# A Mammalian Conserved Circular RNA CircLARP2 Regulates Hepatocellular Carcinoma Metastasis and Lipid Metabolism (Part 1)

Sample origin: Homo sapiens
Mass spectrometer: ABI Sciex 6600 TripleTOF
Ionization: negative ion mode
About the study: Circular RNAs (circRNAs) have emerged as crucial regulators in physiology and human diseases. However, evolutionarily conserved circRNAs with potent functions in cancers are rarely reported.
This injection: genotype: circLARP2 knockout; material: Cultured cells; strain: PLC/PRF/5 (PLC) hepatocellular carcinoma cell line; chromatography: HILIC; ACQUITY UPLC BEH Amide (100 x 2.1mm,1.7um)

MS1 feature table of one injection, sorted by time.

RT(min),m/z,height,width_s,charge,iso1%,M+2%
5.46,844.956,3.2e3,8,1,28,-
5.46,918.977,2.9e3,6,-,-,-
5.46,862.015,2.2e3,7,1,33,-
5.46,779.997,1.7e3,10,-,-,-
5.46,545.022,1.6e3,5,-,-,-
5.46,955.988,1.5e3,5,-,-,-
5.47,836.984,3.7e3,8,1,30,-
5.47,614.987,2.6e3,5,-,-,-
5.47,532.983,2.5e3,7,-,-,-
5.47,526.982,2.2e3,3,-,-,-
5.47,944.013,2.1e3,10,-,-,-
5.47,444.980,1.9e3,20,-,-,-
5.47,116.972,1.8e3,5,-,-,-
5.47,873.988,1.6e3,5,2,84,-
5.47,319.008,1.5e3,8,-,-,-
5.47,832.988,1.5e3,5,-,-,-
5.47,791.982,1.1e3,7,-,-,-
5.48,844.969,2.9e3,8,-,-,-
5.48,320.999,2.6e3,9,-,-,-
5.48,335.036,2.3e3,3,-,-,-
5.48,762.959,2.2e3,7,-,-,-
5.48,127.001,2.2e3,5,-,-,-
5.48,1024.948,1.5e3,5,-,-,-
5.48,750.976,1.4e3,5,-,-,-
5.48,280.076,1.2e3,7,-,-,-
5.48,1114.911,1.1e3,5,-,-,-
5.49,590.971,2.3e3,5,-,-,-
5.49,680.960,1.9e3,5,-,-,-
5.49,198.974,1.5e3,6,-,-,-
5.49,196.059,1.2e3,6,-,-,-
5.50,246.981,5.5e3,5,-,-,-
5.50,373.008,3.5e3,12,-,-,-
5.50,180.065,2.9e3,5,-,-,-
5.50,201.025,2.0e3,3,-,-,-
5.50,283.023,1.6e3,4,-,-,-
5.50,360.989,1.4e3,5,-,-,-
5.50,292.008,1.1e3,4,-,-,-
5.51,436.023,3.4e3,3,-,-,-
5.51,212.093,2.2e3,4,-,-,-
5.51,184.059,1.6e3,12,-,-,-
